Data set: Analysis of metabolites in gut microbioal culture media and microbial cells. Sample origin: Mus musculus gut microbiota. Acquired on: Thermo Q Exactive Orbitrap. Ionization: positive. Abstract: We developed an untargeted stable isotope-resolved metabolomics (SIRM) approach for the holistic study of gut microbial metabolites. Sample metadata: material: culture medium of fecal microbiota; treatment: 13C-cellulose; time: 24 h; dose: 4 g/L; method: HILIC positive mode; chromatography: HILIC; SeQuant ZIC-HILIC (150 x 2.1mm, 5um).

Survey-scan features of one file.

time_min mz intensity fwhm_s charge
3.90 267.134 1.0e6 9 -
3.90 281.149 8.5e5 13 -
3.90 389.268 7.7e5 13 -
3.90 252.123 7.6e5 13 -
3.92 291.147 3.9e6 7 -
3.92 449.205 3.6e6 11 -
3.92 288.138 3.2e6 7 -
3.92 251.114 2.8e6 9 -
3.92 199.144 2.2e6 9 -
3.92 150.049 1.8e6 7 -
3.92 118.032 9.8e5 10 -
3.92 383.192 9.8e5 9 -
3.92 224.041 9.6e5 7 -
3.92 192.069 6.4e5 11 -
3.94 164.065 2.7e6 9 -
3.94 320.181 2.7e6 10 -
3.94 217.010 2.6e6 9 -
3.94 350.171 1.9e6 13 -
3.94 163.062 1.6e6 9 -
3.94 348.158 1.1e6 9 -
3.94 245.059 1.1e6 10 -
3.94 330.165 9.7e5 10 -
3.94 185.071 9.0e5 7 -
3.94 190.086 8.9e5 7 -
3.94 221.032 8.5e5 9 -
3.94 132.095 8.3e5 26 -
3.94 288.101 8.2e5 10 -
3.97 189.123 4.2e6 13 -
3.97 199.987 3.8e6 10 -
3.97 444.244 2.1e6 10 -
3.97 150.112 2.0e6 11 -
3.97 175.045 2.0e6 10 -
3.97 151.983 1.9e6 9 -
3.97 228.018 1.5e6 7 -
3.97 209.128 1.4e6 20 -
3.97 252.063 9.6e5 7 -
3.97 255.134 8.1e5 29 -
3.97 231.134 7.4e5 10 -
3.99 274.122 5.2e6 7 1
3.99 227.139 5.1e6 16 1
